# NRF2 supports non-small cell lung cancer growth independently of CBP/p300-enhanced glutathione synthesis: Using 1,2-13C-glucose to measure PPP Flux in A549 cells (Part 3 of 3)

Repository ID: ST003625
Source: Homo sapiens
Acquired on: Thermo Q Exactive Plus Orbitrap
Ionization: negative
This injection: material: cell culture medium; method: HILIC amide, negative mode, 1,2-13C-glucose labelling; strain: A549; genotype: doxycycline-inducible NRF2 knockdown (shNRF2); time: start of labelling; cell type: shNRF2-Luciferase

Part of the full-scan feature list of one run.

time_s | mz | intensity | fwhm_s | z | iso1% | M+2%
314 | 116.923 | 1.0e5 | 2 | - | - | -
314 | 342.925 | 9.6e4 | 2 | - | - | -
314 | 518.752 | 9.1e4 | 2 | - | - | -
315 | 125.899 | 1.6e5 | 2 | - | - | -
315 | 76.969 | 1.3e5 | 10 | - | - | -
315 | 114.935 | 8.0e5 | 2 | - | - | -
315 | 116.933 | 4.1e5 | 4 | - | - | -
315 | 116.923 | 1.3e5 | 4 | - | - | -
316 | 120.021 | 2.2e5 | 4 | - | - | -
316 | 383.819 | 1.5e5 | 4 | - | - | -
316 | 65.013 | 1.6e6 | 5 | - | - | -
316 | 339.904 | 2.0e5 | 81 | - | - | -
316 | 125.899 | 1.5e5 | 2 | - | - | -
317 | 311.902 | 1.1e5 | 27 | - | - | -
317 | 137.939 | 7.8e5 | 62 | - | - | -
317 | 123.901 | 5.9e5 | 11 | - | - | -
317 | 250.981 | 3.4e5 | 26 | - | - | -
317 | 224.877 | 2.2e5 | 20 | - | - | -
317 | 209.934 | 2.0e5 | 5 | - | - | -
317 | 125.899 | 1.7e5 | 3 | - | - | -
317 | 306.251 | 1.5e5 | 2 | - | - | -
317 | 248.987 | 1.1e5 | 7 | - | - | -
317 | 136.990 | 4.9e5 | 60 | - | - | -
317 | 142.517 | 9.1e4 | 3 | - | - | -
317 | 391.717 | 9.2e4 | 3 | - | - | -
318 | 65.013 | 1.3e6 | 2 | - | - | -
318 | 94.979 | 1.3e6 | 11 | - | - | -
318 | 114.934 | 1.0e6 | 6 | - | - | -
318 | 155.063 | 9.7e4 | 3 | - | - | -
318 | 211.170 | 8.5e4 | 26 | - | - | -
319 | 96.968 | 1.6e6 | 4 | - | - | -
319 | 65.013 | 1.4e6 | 2 | - | - | -
320 | 106.040 | 7.8e5 | 1 | - | - | -
320 | 116.923 | 1.4e5 | 7 | - | - | -
320 | 148.051 | 1.3e5 | 1 | - | - | -
320 | 134.035 | 1.1e5 | 3 | - | - | -
320 | 107.035 | 8.7e4 | 4 | - | - | -
321 | 116.933 | 4.1e5 | 5 | - | - | -
321 | 125.899 | 2.2e5 | 3 | - | - | -
321 | 116.887 | 1.3e5 | 1 | - | - | -
321 | 283.538 | 1.1e5 | 2 | - | - | -
321 | 116.930 | 3.1e5 | 2 | - | - | -
321 | 233.924 | 2.0e5 | 51 | - | - | -
321 | 155.063 | 1.0e5 | 5 | - | - | -
321 | 297.280 | 8.6e4 | 59 | - | - | -
322 | 65.013 | 1.4e6 | 2 | - | - | -
322 | 125.899 | 1.9e5 | 1 | - | - | -
322 | 62.984 | 1.1e5 | 10 | - | - | -
322 | 114.935 | 8.2e5 | 2 | - | - | -
322 | 125.899 | 1.9e5 | 1 | - | - | -
322 | 217.011 | 1.4e5 | 5 | - | - | -
322 | 60.001 | 1.2e5 | 2 | - | - | -
322 | 132.867 | 9.2e4 | 24 | - | - | -
322 | 200.023 | 8.6e4 | 2 | - | - | -
323 | 96.968 | 1.5e6 | 3 | - | - | -
323 | 311.049 | 8.4e4 | 2 | - | - | -
324 | 250.361 | 1.1e5 | 2 | - | - | -
324 | 60.019 | 2.2e5 | 3 | - | - | -
325 | 136.990 | 4.4e5 | 6 | - | - | -
325 | 120.021 | 2.1e5 | 4 | - | - | -
325 | 154.938 | 9.8e4 | 3 | - | - | -
325 | 134.046 | 6.2e5 | 36 | - | - | -
325 | 125.899 | 1.7e5 | 2 | - | - | -
325 | 116.923 | 1.5e5 | 7 | - | - | -
326 | 310.648 | 1.0e5 | 4 | - | - | -
326 | 155.063 | 1.0e5 | 3 | - | - | -
326 | 154.995 | 9.0e4 | 14 | - | - | -
326 | 116.933 | 5.1e5 | 1 | - | - | -
326 | 76.969 | 1.4e5 | 10 | - | - | -
326 | 295.920 | 1.1e5 | 8 | - | - | -
326 | 96.968 | 1.5e6 | 1 | - | - | -
326 | 114.934 | 1.0e6 | 7 | - | - | -
326 | 123.901 | 5.7e5 | 18 | - | - | -
326 | 116.968 | 1.7e5 | 3 | - | - | -
326 | 116.923 | 1.4e5 | 5 | - | - | -
326 | 248.987 | 9.3e4 | 45 | - | - | -
327 | 125.899 | 1.9e5 | 3 | - | - | -
327 | 278.001 | 7.0e5 | 64 | - | - | -
327 | 116.933 | 3.9e5 | 1 | - | - | -
327 | 96.968 | 1.5e6 | 2 | - | - | -
327 | 116.886 | 1.5e5 | 4 | - | - | -
327 | 325.184 | 1.3e5 | 22 | - | - | -
327 | 456.995 | 1.3e5 | 6 | - | - | -
327 | 65.013 | 1.3e6 | 8 | - | - | -
328 | 145.086 | 8.9e4 | 9 | - | - | -
328 | 106.040 | 8.3e5 | 3 | 1 | 8 | -
329 | 83.024 | 1.0e6 | 12 | - | - | -
329 | 116.923 | 1.2e5 | 5 | - | - | -
329 | 114.933 | 7.3e5 | 1 | - | - | -
329 | 96.968 | 1.5e6 | 11 | - | - | -
329 | 385.058 | 8.7e4 | 9 | - | - | -
330 | 315.928 | 1.3e5 | 3 | - | - | -
330 | 116.933 | 4.5e5 | 3 | - | - | -
330 | 99.924 | 2.4e5 | 9 | - | - | -
330 | 120.021 | 2.3e5 | 3 | - | - | -
330 | 125.899 | 2.1e5 | 5 | - | - | -
330 | 197.154 | 9.0e4 | 12 | - | - | -
330 | 169.877 | 1.7e5 | 23 | - | - | -
330 | 155.063 | 9.2e4 | 3 | - | - | -
330 | 328.071 | 8.6e4 | 7 | - | - | -
331 | 94.979 | 1.3e6 | 12 | 1 | 4 | -
331 | 355.978 | 2.0e5 | 32 | - | - | -
331 | 62.003 | 2.0e5 | 3 | - | - | -
331 | 120.021 | 1.6e5 | 3 | - | - | -
331 | 306.452 | 1.5e5 | 3 | - | - | -
331 | 388.562 | 2.0e5 | 3 | - | - | -
331 | 155.070 | 8.6e4 | 5 | - | - | -
331 | 136.990 | 4.6e5 | 14 | - | - | -
332 | 61.971 | 1.9e5 | 2 | - | - | -
332 | 116.886 | 1.3e5 | 2 | - | - | -
333 | 114.934 | 7.8e5 | 7 | - | - | -
333 | 106.040 | 1.0e6 | 3 | - | - | -
333 | 283.046 | 8.9e4 | 6 | - | - | -
333 | 83.024 | 1.3e6 | 2 | - | - | -
333 | 65.013 | 1.3e6 | 8 | - | - | -
333 | 132.922 | 3.3e5 | 22 | - | - | -
333 | 116.923 | 1.3e5 | 8 | - | - | -
333 | 116.968 | 1.2e5 | 5 | - | - | -
334 | 116.933 | 3.7e5 | 2 | - | - | -
334 | 511.759 | 9.3e4 | 3 | - | - | -
334 | 109.039 | 3.9e5 | 5 | - | - | -
334 | 124.050 | 1.4e5 | 3 | - | - | -
334 | 148.051 | 1.3e5 | 2 | - | - | -
334 | 107.035 | 9.9e4 | 3 | - | - | -
334 | 134.035 | 9.6e4 | 4 | - | - | -
334 | 163.062 | 9.0e4 | 1 | - | - | -
334 | 154.940 | 8.3e4 | 2 | - | - | -
335 | 76.969 | 1.1e5 | 16 | - | - | -
335 | 155.063 | 9.6e4 | 5 | - | - | -
335 | 125.899 | 1.8e5 | 4 | - | - | -
335 | 132.056 | 1.1e5 | 5 | - | - | -
335 | 120.056 | 9.5e4 | 4 | - | - | -
335 | 121.040 | 9.0e4 | 4 | - | - | -
336 | 116.933 | 3.3e5 | 2 | - | - | -
336 | 116.923 | 1.2e5 | 5 | - | - | -
336 | 383.819 | 8.6e4 | 3 | - | - | -
336 | 60.019 | 2.0e5 | 1 | - | - | -
337 | 125.899 | 1.6e5 | 2 | - | - | -
337 | 116.886 | 1.2e5 | 2 | - | - | -
337 | 136.050 | 1.9e5 | 3 | - | - | -
337 | 376.734 | 9.9e4 | 1 | - | - | -
337 | 118.926 | 4.1e5 | 16 | - | - | -
337 | 120.021 | 1.5e5 | 1 | - | - | -
337 | 116.969 | 1.1e5 | 2 | - | - | -
337 | 105.045 | 9.9e4 | 6 | - | - | -
338 | 106.040 | 1.0e6 | 2 | - | - | -
338 | 155.063 | 9.9e4 | 3 | - | - | -
338 | 130.040 | 8.4e4 | 13 | - | - | -
339 | 116.933 | 3.9e5 | 3 | - | - | -
339 | 117.927 | 1.6e6 | 2 | - | - | -
339 | 125.899 | 1.8e5 | 3 | - | - | -
339 | 116.886 | 1.3e5 | 3 | - | - | -
340 | 116.933 | 3.6e5 | 1 | - | - | -
341 | 114.935 | 8.0e5 | 6 | - | - | -
341 | 116.933 | 3.5e5 | 1 | - | - | -
342 | 125.899 | 1.9e5 | 1 | - | - | -
342 | 117.927 | 1.5e6 | 3 | - | - | -
342 | 60.019 | 2.0e5 | 2 | - | - | -
342 | 60.031 | 1.5e5 | 3 | - | - | -
342 | 116.968 | 1.1e5 | 3 | - | - | -
342 | 155.063 | 9.4e4 | 3 | - | - | -
343 | 65.013 | 1.2e6 | 8 | - | - | -
343 | 94.979 | 1.2e6 | 19 | - | - | -
343 | 116.933 | 3.6e5 | 3 | - | - | -
343 | 128.034 | 9.4e4 | 6 | - | - | -
344 | 83.024 | 1.6e6 | 2 | 1 | 4 | -
344 | 61.971 | 1.9e5 | 3 | - | - | -
344 | 125.899 | 1.7e5 | 4 | - | - | -
344 | 117.927 | 1.5e6 | 4 | - | - | -
344 | 123.901 | 6.2e5 | 8 | - | - | -
345 | 62.003 | 1.9e5 | 3 | - | - | -
345 | 155.063 | 1.0e5 | 3 | - | - | -
345 | 116.968 | 9.2e4 | 3 | - | - | -
346 | 116.933 | 3.6e5 | 1 | - | - | -
346 | 83.024 | 1.1e6 | 3 | - | - | -
347 | 61.971 | 1.7e5 | 4 | - | - | -
347 | 116.933 | 3.3e5 | 2 | - | - | -
349 | 125.899 | 1.6e5 | 1 | - | - | -
349 | 116.933 | 3.2e5 | 4 | - | - | -
350 | 173.104 | 3.1e5 | 14 | - | - | -
350 | 425.123 | 2.0e5 | 31 | 1 | 21 | -
350 | 155.063 | 8.3e4 | 5 | - | - | -
350 | 83.024 | 1.6e6 | 3 | - | - | -
350 | 65.013 | 1.2e6 | 11 | - | - | -
350 | 106.040 | 1.0e6 | 2 | - | - | -
350 | 109.039 | 4.2e5 | 11 | - | - | -
350 | 97.039 | 1.8e5 | 4 | - | - | -
350 | 110.035 | 1.5e5 | 3 | - | - | -
350 | 136.051 | 1.4e5 | 2 | - | - | -
350 | 124.050 | 1.3e5 | 3 | - | - | -
350 | 306.252 | 9.9e4 | 2 | - | - | -
350 | 327.087 | 9.3e4 | 26 | - | - | -
351 | 76.969 | 1.2e5 | 10 | - | - | -
351 | 68.013 | 4.8e5 | 3 | - | - | -
351 | 377.731 | 1.1e5 | 4 | - | - | -
352 | 61.019 | 1.5e5 | 3 | - | - | -
352 | 125.899 | 2.2e5 | 5 | - | - | -
352 | 155.063 | 9.5e4 | 5 | - | - | -
353 | 116.933 | 3.8e5 | 6 | - | - | -
354 | 107.043 | 9.2e4 | 2 | - | - | -
355 | 83.024 | 1.2e6 | 3 | - | - | -
355 | 125.899 | 2.1e5 | 1 | - | - | -
355 | 469.161 | 1.0e5 | 11 | - | - | -
356 | 123.901 | 6.7e5 | 35 | - | - | -
356 | 159.938 | 1.4e5 | 13 | - | - | -
356 | 224.989 | 4.1e5 | 13 | - | - | -
356 | 125.899 | 2.7e5 | 1 | - | - | -
356 | 268.130 | 8.7e4 | 8 | - | - | -
356 | 186.076 | 1.4e5 | 8 | - | - | -
357 | 155.063 | 8.9e4 | 3 | - | - | -
357 | 106.040 | 1.2e6 | 6 | - | - | -
357 | 60.031 | 1.3e5 | 3 | - | - | -
358 | 125.899 | 2.2e5 | 4 | - | - | -
358 | 169.877 | 1.4e5 | 18 | - | - | -
358 | 369.097 | 9.8e4 | 26 | - | - | -
359 | 65.013 | 1.0e6 | 7 | - | - | -
359 | 116.933 | 3.6e5 | 6 | - | - | -
359 | 398.124 | 3.0e5 | 26 | - | - | -
360 | 83.024 | 1.1e6 | 3 | - | - | -
360 | 217.011 | 1.3e5 | 13 | - | - | -
360 | 155.063 | 9.5e4 | 3 | - | - | -
361 | 273.891 | 1.3e5 | 14 | - | - | -
361 | 117.928 | 1.1e6 | 2 | - | - | -
361 | 107.024 | 1.2e5 | 3 | - | - | -
362 | 83.024 | 1.4e6 | 2 | 1 | 3 | -
362 | 106.040 | 8.5e5 | 2 | - | - | -
362 | 117.927 | 1.4e6 | 2 | - | - | -
362 | 96.968 | 1.3e6 | 3 | - | - | -
362 | 136.051 | 1.6e5 | 3 | - | - | -
362 | 113.034 | 1.3e5 | 3 | - | - | -
363 | 125.899 | 1.7e5 | 4 | - | - | -
363 | 116.968 | 1.0e5 | 3 | - | - | -
363 | 122.035 | 1.8e5 | 3 | - | - | -
363 | 116.931 | 1.7e5 | 3 | - | - | -
363 | 121.040 | 8.7e4 | 4 | - | - | -
363 | 124.050 | 1.1e5 | 5 | - | - | -
363 | 108.019 | 8.4e4 | 4 | - | - | -
364 | 388.812 | 8.4e4 | 7 | - | - | -
364 | 76.969 | 1.3e5 | 5 | - | - | -
364 | 364.562 | 1.1e5 | 4 | - | - | -
364 | 116.923 | 1.0e5 | 2 | - | - | -
364 | 125.899 | 1.6e5 | 2 | - | - | -
365 | 106.040 | 8.5e5 | 1 | - | - | -
365 | 95.024 | 2.1e5 | 4 | - | - | -
365 | 134.046 | 5.7e5 | 13 | - | - | -
365 | 96.968 | 1.3e6 | 4 | - | - | -
365 | 94.979 | 1.2e6 | 9 | - | - | -
365 | 114.935 | 7.8e5 | 7 | - | - | -
365 | 116.933 | 3.6e5 | 4 | - | - | -
366 | 112.954 | 1.5e5 | 28 | - | - | -
366 | 155.062 | 1.0e5 | 3 | - | - | -
366 | 95.951 | 1.8e5 | 34 | - | - | -
367 | 116.933 | 3.0e5 | 1 | - | - | -
367 | 125.899 | 1.9e5 | 4 | - | - | -
367 | 125.034 | 1.5e5 | 2 | - | - | -
367 | 116.034 | 1.3e5 | 6 | - | - | -
367 | 134.035 | 1.1e5 | 2 | - | - | -
367 | 155.045 | 9.9e4 | 11 | - | - | -
367 | 384.724 | 9.6e4 | 4 | - | - | -
367 | 138.042 | 9.0e4 | 2 | - | - | -
368 | 329.030 | 2.0e5 | 53 | - | - | -
368 | 102.018 | 1.7e5 | 4 | - | - | -
368 | 383.317 | 1.8e5 | 2 | - | - | -
368 | 116.933 | 3.7e5 | 4 | - | - | -
368 | 116.968 | 1.4e5 | 3 | - | - | -
369 | 116.923 | 1.1e5 | 7 | - | - | -
369 | 116.888 | 1.1e5 | 2 | - | - | -
369 | 99.019 | 1.3e5 | 15 | - | - | -
369 | 85.003 | 1.1e5 | 1 | - | - | -
369 | 155.063 | 9.6e4 | 4 | - | - | -
369 | 127.050 | 8.4e4 | 14 | - | - | -
369 | 164.046 | 8.3e4 | 4 | - | - | -
370 | 96.968 | 1.3e6 | 5 | - | - | -
370 | 114.935 | 7.1e5 | 3 | - | - | -
370 | 125.899 | 1.3e5 | 2 | - | - | -
370 | 116.923 | 1.1e5 | 4 | - | - | -
370 | 76.969 | 1.4e5 | 9 | - | - | -
371 | 383.568 | 1.1e5 | 3 | - | - | -
371 | 116.886 | 1.1e5 | 2 | - | - | -
372 | 511.091 | 1.0e5 | 4 | - | - | -
372 | 116.923 | 1.1e5 | 3 | - | - | -
373 | 155.063 | 1.0e5 | 3 | - | - | -
373 | 282.796 | 1.3e5 | 3 | - | - | -
373 | 148.051 | 1.3e5 | 2 | - | - | -
373 | 108.019 | 8.5e4 | 5 | - | - | -
374 | 96.968 | 1.3e6 | 1 | - | - | -
374 | 282.545 | 1.8e5 | 3 | - | - | -
374 | 365.556 | 1.6e5 | 21 | - | - | -
374 | 114.935 | 7.9e5 | 3 | - | - | -
374 | 383.066 | 2.6e5 | 2 | - | - | -
374 | 125.899 | 1.5e5 | 4 | - | - | -
374 | 146.965 | 3.8e5 | 48 | - | - | -
374 | 116.933 | 3.7e5 | 3 | - | - | -
374 | 566.097 | 8.9e4 | 4 | 2 | 50 | -
374 | 388.812 | 8.7e4 | 5 | - | - | -
375 | 68.013 | 6.6e5 | 1 | - | - | -
375 | 117.018 | 3.5e5 | 30 | - | - | -
375 | 107.024 | 1.5e5 | 3 | - | - | -
375 | 137.035 | 1.2e5 | 4 | - | - | -
375 | 139.050 | 9.6e4 | 2 | - | - | -
375 | 116.933 | 3.0e5 | 1 | - | - | -
375 | 511.425 | 1.4e5 | 2 | - | - | -
375 | 384.389 | 1.1e5 | 3 | - | - | -
375 | 172.949 | 8.9e4 | 15 | - | - | -
375 | 125.899 | 2.0e5 | 2 | - | - | -
375 | 116.923 | 1.2e5 | 5 | - | - | -
376 | 116.933 | 3.7e5 | 3 | - | - | -
376 | 288.040 | 1.1e5 | 5 | - | - | -
376 | 137.026 | 1.1e5 | 5 | - | - | -
377 | 116.923 | 1.0e5 | 4 | - | - | -
377 | 130.956 | 1.9e5 | 2 | - | - | -
377 | 136.891 | 1.3e5 | 5 | - | - | -
377 | 212.928 | 9.0e4 | 3 | - | - | -
377 | 99.924 | 1.6e5 | 10 | - | - | -
377 | 116.968 | 1.2e5 | 3 | - | - | -
377 | 388.562 | 1.1e5 | 2 | - | - | -
377 | 155.063 | 9.6e4 | 3 | - | - | -
378 | 377.396 | 3.2e5 | 31 | - | - | -
378 | 62.003 | 1.9e5 | 3 | - | - | -
378 | 120.021 | 1.1e5 | 7 | - | - | -
378 | 172.950 | 8.3e4 | 9 | - | - | -
378 | 114.933 | 8.5e5 | 3 | - | - | -
378 | 125.899 | 1.8e5 | 2 | - | - | -
378 | 137.026 | 9.0e4 | 2 | - | - | -
379 | 125.899 | 1.6e5 | 1 | - | - | -
379 | 96.968 | 1.3e6 | 4 | - | - | -
379 | 116.933 | 3.7e5 | 3 | - | - | -
379 | 61.971 | 2.1e5 | 2 | - | - | -
379 | 116.923 | 1.2e5 | 5 | - | - | -
379 | 98.023 | 4.8e5 | 7 | - | - | -
379 | 92.024 | 1.6e5 | 2 | - | - | -
379 | 113.034 | 1.1e5 | 4 | - | - | -
379 | 140.045 | 8.3e4 | 3 | - | - | -
380 | 61.019 | 1.3e5 | 2 | - | - | -
380 | 154.946 | 1.6e6 | 25 | - | - | -
380 | 148.051 | 8.5e4 | 6 | - | - | -
381 | 116.930 | 2.7e5 | 2 | - | - | -
381 | 169.876 | 1.2e5 | 15 | - | - | -
381 | 68.013 | 7.6e5 | 1 | - | - | -
381 | 91.029 | 3.3e5 | 19 | - | - | -
381 | 107.024 | 1.4e5 | 4 | - | - | -
381 | 388.813 | 9.4e4 | 5 | - | - | -
382 | 62.003 | 2.2e5 | 4 | - | - | -
382 | 173.031 | 8.3e4 | 5 | - | - | -
382 | 125.899 | 1.6e5 | 3 | - | - | -
383 | 142.016 | 1.6e5 | 8 | - | - | -
383 | 96.968 | 1.4e6 | 4 | - | - | -
383 | 120.021 | 1.3e5 | 3 | - | - | -
383 | 226.874 | 8.7e4 | 5 | - | - | -
383 | 137.026 | 9.6e4 | 6 | - | - | -
383 | 384.724 | 9.1e4 | 2 | - | - | -
384 | 83.024 | 8.3e5 | 2 | - | - | -
384 | 365.054 | 4.0e5 | 25 | - | - | -
384 | 99.924 | 1.9e5 | 8 | - | - | -
384 | 76.969 | 1.5e5 | 7 | - | - | -
384 | 377.731 | 1.4e5 | 6 | - | - | -
384 | 68.013 | 4.4e5 | 2 | - | - | -
384 | 116.930 | 2.9e5 | 2 | - | - | -
384 | 410.083 | 1.0e5 | 2 | - | - | -
385 | 116.968 | 1.5e5 | 5 | - | - | -
385 | 566.097 | 8.8e4 | 5 | - | - | -
385 | 173.030 | 8.7e4 | 5 | - | - | -
386 | 116.933 | 4.2e5 | 3 | - | - | -
386 | 217.011 | 1.3e5 | 3 | - | - | -
386 | 116.923 | 1.3e5 | 6 | - | - | -
386 | 125.899 | 1.7e5 | 4 | - | - | -
387 | 172.949 | 9.4e4 | 9 | - | - | -
387 | 96.968 | 1.4e6 | 3 | - | - | -
387 | 116.923 | 1.4e5 | 8 | - | - | -
388 | 136.990 | 6.2e5 | 53 | - | - | -
388 | 116.886 | 1.5e5 | 2 | - | - | -
388 | 154.938 | 1.2e5 | 2 | - | - | -
388 | 125.899 | 1.4e5 | 3 | - | - | -
388 | 137.026 | 8.7e4 | 4 | - | - | -
388 | 94.979 | 1.3e6 | 23 | - | - | -
389 | 328.046 | 1.0e5 | 31 | - | - | -
389 | 116.968 | 1.5e5 | 3 | - | - | -
389 | 155.062 | 1.1e5 | 3 | - | - | -
389 | 68.013 | 4.1e5 | 3 | - | - | -
390 | 76.969 | 1.3e5 | 5 | - | - | -
390 | 116.933 | 3.4e5 | 4 | - | - | -
390 | 99.924 | 2.0e5 | 7 | - | - | -
391 | 106.040 | 8.0e5 | 1 | - | - | -
391 | 122.035 | 1.7e5 | 2 | - | - | -
391 | 107.024 | 1.6e5 | 1 | - | - | -
391 | 164.512 | 1.0e5 | 2 | - | - | -
391 | 86.023 | 8.5e4 | 3 | - | - | -
391 | 115.039 | 4.9e5 | 37 | - | - | -
392 | 62.003 | 2.3e5 | 3 | - | - | -
392 | 125.899 | 1.6e5 | 3 | - | - | -
392 | 155.063 | 1.1e5 | 3 | - | - | -
392 | 173.030 | 9.2e4 | 3 | - | - | -
393 | 243.368 | 1.3e5 | 16 | - | - | -
393 | 288.040 | 1.1e5 | 5 | - | - | -
393 | 172.949 | 9.6e4 | 8 | - | - | -
393 | 96.968 | 1.3e6 | 2 | - | - | -
393 | 114.933 | 1.0e6 | 5 | - | - | -
393 | 125.899 | 1.7e5 | 1 | - | - | -
394 | 134.046 | 8.2e5 | 20 | - | - | -
394 | 123.901 | 5.6e5 | 30 | - | - | -
